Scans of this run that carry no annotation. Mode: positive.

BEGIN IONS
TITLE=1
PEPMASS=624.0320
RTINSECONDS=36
331.957 3
393.973 4
413.976 3
415.971 3
455.986 3
457.983 2
475.990 4
477.988 7
540.005 17
558.018 5
622.028 100
622.114 2
624.037 4
END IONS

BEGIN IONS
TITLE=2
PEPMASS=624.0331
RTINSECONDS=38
287.945 3
289.943 3
331.952 3
351.961 3
393.969 5
415.976 2
455.985 7
475.991 4
477.991 5
540.007 15
541.007 2
558.019 7
622.029 100
624.032 3
END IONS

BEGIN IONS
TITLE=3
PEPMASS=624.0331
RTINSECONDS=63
331.953 3
351.961 2
393.969 5
413.977 4
415.971 2
455.986 4
475.995 4
477.988 6
540.006 16
558.015 5
622.029 100
624.030 5
END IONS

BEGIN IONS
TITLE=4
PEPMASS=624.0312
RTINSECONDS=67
331.953 4
393.972 4
413.976 3
415.971 3
455.986 5
475.995 3
477.991 5
540.006 13
558.016 5
622.029 100
624.034 3
END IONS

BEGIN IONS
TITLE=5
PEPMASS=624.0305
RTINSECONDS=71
331.952 4
351.961 3
393.969 5
413.976 3
415.973 4
455.988 4
475.995 4
477.986 6
540.007 16
558.020 5
622.029 100
622.119 2
624.032 2
END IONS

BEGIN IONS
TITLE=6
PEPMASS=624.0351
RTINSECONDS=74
125.990 2
331.950 3
351.958 3
353.953 2
393.970 7
413.977 3
415.971 3
455.988 4
475.994 3
477.989 8
540.007 19
541.008 3
558.015 7
622.029 100
624.033 5
END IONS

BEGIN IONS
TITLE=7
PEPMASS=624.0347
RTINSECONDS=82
329.956 2
331.950 3
351.958 3
393.971 4
413.973 3
415.970 3
455.984 5
475.991 4
477.988 6
478.989 2
540.005 15
541.006 2
558.017 5
622.030 100
624.033 2
END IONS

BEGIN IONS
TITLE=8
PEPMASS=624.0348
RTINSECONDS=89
331.952 2
351.959 2
393.969 5
413.975 2
415.970 2
455.987 5
475.992 3
477.993 5
540.004 12
541.006 2
558.017 6
622.029 100
END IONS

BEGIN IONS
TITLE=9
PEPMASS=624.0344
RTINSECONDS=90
269.938 2
331.954 4
349.964 2
351.958 3
393.973 4
413.974 3
455.990 5
457.985 2
475.989 4
477.992 8
540.006 16
541.008 3
558.012 8
622.029 100
624.031 4
END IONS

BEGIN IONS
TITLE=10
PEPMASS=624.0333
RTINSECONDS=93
289.943 2
331.952 3
333.951 2
393.970 5
413.975 3
415.970 3
455.985 4
475.994 5
477.988 7
540.007 15
541.005 3
558.017 6
622.029 100
624.029 4
END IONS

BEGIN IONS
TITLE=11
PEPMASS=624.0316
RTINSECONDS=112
289.941 2
290.925 3
351.956 2
393.971 4
415.973 4
455.987 5
457.987 2
475.990 4
477.989 7
540.005 15
541.013 2
558.017 5
622.028 100
624.034 3
END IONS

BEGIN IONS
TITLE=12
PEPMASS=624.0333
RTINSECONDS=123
289.942 2
331.951 4
351.959 3
393.971 3
413.977 3
415.976 2
455.992 4
475.993 2
477.990 8
540.006 16
541.007 2
558.017 5
622.029 100
624.034 4
END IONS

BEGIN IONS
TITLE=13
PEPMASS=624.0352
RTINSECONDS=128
248.982 2
289.947 3
291.939 2
351.963 3
393.971 8
413.975 3
455.986 4
457.975 3
475.993 4
477.988 8
478.982 2
540.007 15
541.010 3
558.017 4
622.030 100
622.142 3
624.033 3
END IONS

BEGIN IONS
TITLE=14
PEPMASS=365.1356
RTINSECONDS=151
116.988 15
124.965 9
130.081 10
135.114 10
155.007 13
156.985 9
158.990 11
164.992 10
174.989 15
181.119 9
187.023 11
211.030 9
229.060 9
241.101 9
244.107 13
250.877 9
253.203 10
275.165 9
284.133 10
303.231 9
310.830 9
319.184 9
323.161 15
325.220 15
327.215 12
347.056 9
350.333 9
365.137 100
END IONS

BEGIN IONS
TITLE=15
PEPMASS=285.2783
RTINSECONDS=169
93.071 59
109.105 67
115.964 100
121.103 59
124.118 60
133.104 48
135.111 51
143.086 59
145.065 51
145.101 91
149.133 57
185.132 66
189.130 57
192.871 51
193.871 49
194.872 55
201.047 55
202.868 53
210.883 75
212.883 46
216.890 49
225.163 45
228.894 84
230.860 50
230.887 44
236.896 59
258.880 45
283.207 52
END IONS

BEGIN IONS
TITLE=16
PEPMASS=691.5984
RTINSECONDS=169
209.086 4
217.170 5
240.096 4
268.815 4
283.279 4
300.909 5
321.240 59
321.307 4
322.242 15
327.230 5
328.243 5
340.345 4
343.219 5
344.151 4
351.251 6
353.006 4
360.166 4
365.085 4
365.221 4
366.153 4
376.282 4
393.242 5
407.027 4
601.984 4
603.790 4
614.923 4
688.479 4
691.596 100
END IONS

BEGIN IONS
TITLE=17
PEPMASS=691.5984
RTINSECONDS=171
79.893 4
167.036 4
177.163 4
182.954 4
193.037 4
203.019 4
211.212 4
297.999 4
305.249 4
321.240 72
322.241 27
322.824 4
333.228 4
339.191 4
351.245 11
352.244 4
361.234 5
367.269 4
377.177 6
405.170 4
411.202 4
455.185 4
505.333 4
531.435 4
578.605 4
645.472 4
689.741 4
691.599 100
END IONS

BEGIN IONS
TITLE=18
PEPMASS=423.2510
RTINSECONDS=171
98.973 23
116.975 37
131.000 37
132.994 25
145.012 29
153.020 22
155.035 28
156.980 24
158.994 72
167.009 29
167.037 35
170.995 46
173.011 90
174.990 72
176.982 22
177.004 44
181.052 41
184.984 57
185.012 48
186.016 24
187.019 29
189.005 100
198.999 34
199.027 42
203.019 35
237.112 25
341.201 36
359.205 36
END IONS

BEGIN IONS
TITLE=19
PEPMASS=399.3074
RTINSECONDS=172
83.880 7
115.964 14
154.055 8
157.067 8
171.976 7
172.130 7
172.992 8
187.003 7
197.062 8
199.036 7
209.091 7
217.123 7
227.142 8
228.279 7
269.183 8
284.257 8
285.228 11
297.097 7
298.233 7
329.826 7
333.823 7
334.194 7
355.108 7
380.314 8
396.421 7
397.260 10
397.419 8
399.307 100
END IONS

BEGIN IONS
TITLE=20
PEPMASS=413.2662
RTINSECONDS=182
95.082 26
109.102 32
125.130 27
126.870 44
133.097 27
151.082 26
161.011 34
171.016 28
172.130 26
173.005 39
185.008 26
186.230 33
187.047 34
193.012 25
203.025 25
235.095 26
241.067 31
295.096 33
301.140 99
327.088 30
353.338 29
369.214 26
369.374 32
371.290 30
410.064 26
410.479 52
411.471 48
413.264 100
END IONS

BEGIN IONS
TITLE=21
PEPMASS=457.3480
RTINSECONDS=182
108.048 10
115.970 13
119.085 12
133.972 10
142.963 10
159.119 10
167.036 12
173.021 11
177.881 13
181.034 10
185.025 12
185.896 10
199.027 10
203.017 11
207.021 10
208.930 11
236.237 11
283.282 15
296.039 10
301.143 12
306.148 10
308.305 11
313.327 12
341.218 12
355.850 14
416.210 10
432.283 13
457.352 100
END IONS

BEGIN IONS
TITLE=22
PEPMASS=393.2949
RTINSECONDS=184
98.962 14
116.987 11
131.001 22
142.998 18
145.015 13
146.991 11
149.023 100
149.054 13
150.025 15
152.994 17
156.978 11
158.994 17
167.033 14
170.993 27
173.016 21
174.992 31
183.061 14
184.987 13
185.009 22
189.005 25
191.030 16
193.059 11
199.027 25
209.083 14
212.025 12
217.041 16
313.165 17
331.172 16
END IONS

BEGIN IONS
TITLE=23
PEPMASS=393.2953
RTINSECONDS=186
131.002 31
134.092 13
143.001 20
145.019 20
149.023 100
150.027 16
153.024 16
155.035 16
157.016 17
158.994 36
167.036 14
170.994 22
173.011 29
174.991 37
175.991 14
177.006 14
184.981 18
185.012 32
189.007 25
191.022 14
198.999 12
203.021 14
207.027 13
209.081 25
311.147 13
313.166 12
349.181 16
393.297 12
END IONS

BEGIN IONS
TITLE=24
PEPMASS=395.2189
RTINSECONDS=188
116.973 45
131.000 27
142.998 26
145.015 30
156.981 24
157.014 27
158.994 61
160.987 30
167.035 36
170.995 65
173.009 57
174.991 100
176.984 42
177.003 24
181.051 31
184.985 47
185.010 47
186.979 24
187.004 23
189.006 73
191.004 31
195.065 24
199.000 34
199.026 44
203.021 28
313.166 50
331.177 52
349.187 31
END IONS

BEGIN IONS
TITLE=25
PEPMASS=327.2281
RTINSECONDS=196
98.963 25
116.969 18
117.092 14
123.118 16
148.089 14
186.979 14
194.873 17
202.866 20
210.885 45
212.881 29
215.889 30
217.884 14
218.886 14
220.869 41
222.857 21
231.861 19
232.859 18
233.900 37
233.939 14
234.899 15
235.899 20
238.879 31
240.872 14
243.883 35
251.912 18
252.907 22
261.895 17
327.230 100
END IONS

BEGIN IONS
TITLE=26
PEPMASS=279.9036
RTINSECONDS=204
116.059 12
118.966 12
121.026 12
121.103 12
124.985 11
125.983 11
134.096 11
149.023 100
149.061 12
178.120 11
185.103 17
188.892 18
190.876 14
192.905 12
199.873 25
200.874 11
201.885 11
202.875 10
205.882 11
207.887 19
208.887 23
217.868 11
224.835 13
227.871 12
235.044 13
235.879 14
236.873 12
238.135 14
END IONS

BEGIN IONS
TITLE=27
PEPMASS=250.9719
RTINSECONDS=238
97.989 16
98.007 7
99.985 9
113.963 11
115.959 100
116.959 11
117.997 7
129.979 7
131.969 9
133.970 58
133.995 16
136.005 9
142.080 7
146.950 7
151.978 14
156.985 8
164.911 8
168.938 8
171.875 8
186.925 8
188.880 8
188.969 8
191.912 7
225.925 7
226.946 7
228.979 7
231.056 8
232.840 7
END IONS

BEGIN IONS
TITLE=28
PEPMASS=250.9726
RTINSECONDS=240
99.990 7
110.973 6
111.966 6
113.965 11
114.964 6
115.960 100
116.006 7
116.959 15
117.957 6
131.976 10
132.900 5
133.969 37
135.868 5
146.004 6
149.902 7
150.938 6
151.982 12
152.945 6
153.962 6
156.894 6
161.046 7
176.931 7
181.055 7
185.922 6
195.895 7
198.931 7
208.939 6
224.934 7
END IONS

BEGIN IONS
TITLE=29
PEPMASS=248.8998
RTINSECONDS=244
98.934 7
99.993 6
111.970 7
113.963 17
115.958 100
124.089 8
133.971 33
136.962 7
144.954 6
148.087 7
151.977 10
156.884 8
156.978 7
158.926 7
168.926 6
177.913 6
181.015 7
181.990 6
183.926 8
187.123 7
188.900 6
190.930 6
201.914 7
203.935 8
205.919 7
206.910 6
206.941 13
210.929 6
END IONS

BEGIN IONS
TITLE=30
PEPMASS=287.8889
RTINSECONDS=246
126.973 17
128.874 27
144.870 16
146.903 14
158.861 14
161.900 14
170.958 14
172.862 58
174.896 49
180.887 26
188.879 14
190.873 68
197.886 17
200.869 31
201.867 21
207.885 25
208.881 100
209.893 14
214.891 21
218.858 26
224.850 14
225.898 17
226.892 93
228.876 20
258.884 14
265.119 14
276.879 15
282.881 19
END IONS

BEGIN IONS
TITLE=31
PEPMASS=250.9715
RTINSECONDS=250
99.986 6
102.884 6
113.965 16
114.961 7
115.959 100
116.986 6
126.906 6
132.903 5
133.970 43
134.974 10
152.988 5
160.973 5
167.917 8
168.925 5
170.910 6
179.920 5
182.009 5
185.959 5
192.910 5
192.954 5
201.934 5
204.904 6
211.904 5
216.079 5
225.865 5
233.125 5
246.202 5
247.952 5
END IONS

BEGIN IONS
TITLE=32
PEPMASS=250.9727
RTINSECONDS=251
63.063 9
97.993 8
113.962 14
115.959 100
116.959 7
117.961 9
128.024 8
133.970 42
156.886 7
167.865 7
168.953 7
174.895 7
180.887 7
184.857 8
185.948 7
187.923 7
188.961 7
194.959 7
196.929 8
203.882 7
203.939 8
206.897 7
209.891 7
219.134 7
224.958 7
229.033 7
229.879 7
239.803 7
END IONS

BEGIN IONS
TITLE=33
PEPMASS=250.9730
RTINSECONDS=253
83.060 7
96.957 6
98.005 8
113.964 10
115.959 100
116.961 6
117.034 6
117.066 6
128.930 8
133.027 6
133.969 47
134.971 7
140.995 6
151.981 10
152.944 6
156.985 6
168.919 6
170.925 7
176.920 7
179.018 7
183.008 6
190.884 7
198.928 9
201.911 7
203.940 8
219.900 6
225.877 6
227.943 7
END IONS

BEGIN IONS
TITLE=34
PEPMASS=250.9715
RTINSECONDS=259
97.990 10
99.988 11
104.873 8
113.963 24
115.960 100
116.006 9
116.960 8
117.956 20
124.961 8
131.973 9
133.970 36
134.966 9
144.937 9
151.984 9
160.925 8
166.919 8
167.919 10
182.986 8
185.929 7
188.969 8
195.014 7
199.873 8
206.139 9
210.125 8
210.874 8
213.913 8
229.958 9
245.962 11
END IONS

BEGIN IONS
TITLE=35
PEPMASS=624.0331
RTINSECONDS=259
331.956 3
351.963 2
393.973 5
413.975 3
415.969 2
455.989 5
475.992 4
477.990 5
540.008 16
541.015 2
558.019 5
622.028 100
624.028 3
END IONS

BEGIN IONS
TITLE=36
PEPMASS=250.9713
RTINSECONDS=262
97.992 14
99.989 11
100.993 10
113.961 12
115.959 100
116.963 14
117.962 9
123.987 6
126.982 6
131.085 6
133.971 28
137.001 6
147.901 6
149.051 7
151.977 7
152.979 6
154.021 7
168.923 8
173.869 7
175.972 6
177.909 6
180.956 6
183.005 8
185.928 10
195.058 7
209.937 7
226.923 7
229.987 7
END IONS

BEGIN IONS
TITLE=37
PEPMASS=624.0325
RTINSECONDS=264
393.969 5
415.974 3
455.983 3
475.996 4
477.989 8
540.006 16
541.007 3
558.014 5
622.029 100
624.035 4
END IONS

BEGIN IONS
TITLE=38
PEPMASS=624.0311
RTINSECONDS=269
331.953 3
393.973 2
415.974 4
475.994 3
477.986 6
540.006 19
541.011 3
558.016 5
622.029 100
624.034 4
END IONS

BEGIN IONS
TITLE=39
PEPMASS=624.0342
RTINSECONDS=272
331.949 2
393.969 4
413.978 4
415.970 4
455.986 3
475.995 4
477.985 6
540.005 14
541.006 3
558.016 5
622.028 100
624.033 2
END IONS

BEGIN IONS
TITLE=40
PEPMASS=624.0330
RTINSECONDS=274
331.955 2
393.973 5
413.972 3
415.972 3
455.988 3
475.993 3
477.990 7
540.005 15
541.007 3
558.019 7
622.030 100
624.028 3
END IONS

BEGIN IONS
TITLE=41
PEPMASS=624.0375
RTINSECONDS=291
331.956 3
393.969 5
413.979 2
455.985 3
475.993 4
477.986 8
540.006 18
558.016 6
559.015 2
622.029 100
622.126 4
624.033 3
END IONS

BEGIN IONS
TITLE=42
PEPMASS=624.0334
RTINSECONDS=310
269.939 3
331.953 3
393.972 4
413.978 3
415.976 2
455.989 4
475.990 3
477.987 5
540.005 15
541.008 3
558.016 6
622.030 100
624.034 4
END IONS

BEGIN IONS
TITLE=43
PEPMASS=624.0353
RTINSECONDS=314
331.951 3
393.973 3
413.976 3
455.988 3
457.987 3
475.992 4
477.992 6
540.006 17
541.009 2
558.017 6
622.030 100
624.031 3
END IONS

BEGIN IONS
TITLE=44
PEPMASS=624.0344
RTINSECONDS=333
245.932 2
269.937 2
311.952 2
331.954 3
393.969 6
413.979 5
415.974 3
455.986 3
475.996 4
477.990 7
540.006 16
558.018 4
622.028 100
624.028 4
END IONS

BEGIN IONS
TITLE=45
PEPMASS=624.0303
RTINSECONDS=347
290.928 2
331.952 5
351.961 3
393.970 5
413.979 4
415.971 3
455.992 5
475.992 4
477.989 8
540.006 15
558.013 4
622.029 100
624.033 3
END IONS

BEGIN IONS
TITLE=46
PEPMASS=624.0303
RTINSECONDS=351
267.942 2
331.955 4
393.969 4
395.970 2
415.975 3
455.987 3
475.991 4
477.988 7
540.008 18
558.013 4
622.029 100
END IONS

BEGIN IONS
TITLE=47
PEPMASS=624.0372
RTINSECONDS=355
186.960 2
291.938 3
331.954 3
393.972 5
411.980 3
413.975 5
415.974 4
455.983 4
456.998 2
457.981 2
475.994 4
477.988 9
496.005 3
540.007 14
558.017 7
622.029 100
622.150 2
624.034 4
END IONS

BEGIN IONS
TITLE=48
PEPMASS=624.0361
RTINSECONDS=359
287.946 2
353.953 2
373.973 2
393.970 2
413.976 3
455.985 3
475.994 4
477.993 4
540.004 13
558.013 5
622.029 100
624.035 3
END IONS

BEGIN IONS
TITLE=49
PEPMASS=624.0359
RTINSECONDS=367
204.975 2
245.936 2
274.937 2
351.959 4
393.970 3
413.973 2
455.988 5
475.992 2
477.991 6
478.993 2
540.006 15
541.000 3
558.015 8
622.029 100
624.033 3
END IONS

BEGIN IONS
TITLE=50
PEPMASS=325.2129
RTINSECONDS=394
115.961 8
117.943 8
137.099 11
149.019 19
151.082 9
151.107 10
155.991 8
156.978 10
161.092 9
161.971 9
181.093 8
191.001 9
192.873 12
193.159 12
195.148 9
202.163 8
212.072 8
227.883 9
229.034 8
230.888 11
231.084 8
231.899 9
233.903 8
236.888 8
238.878 13
270.114 8
303.283 9
325.215 100
END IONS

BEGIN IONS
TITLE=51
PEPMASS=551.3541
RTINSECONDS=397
109.096 7
130.022 5
136.990 5
156.070 5
158.962 6
158.997 5
200.099 8
202.980 6
214.061 7
229.208 7
245.205 8
261.182 6
269.148 6
288.168 7
300.930 5
302.145 5
315.057 5
321.248 6
328.117 5
335.234 6
345.162 6
345.233 8
349.107 6
372.233 5
465.240 12
466.078 5
515.997 5
551.353 100
END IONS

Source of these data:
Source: Homo sapiens
Acquired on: maXis
Study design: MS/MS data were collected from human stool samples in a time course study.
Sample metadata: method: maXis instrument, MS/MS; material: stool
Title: Human Stool Study from Human Stool
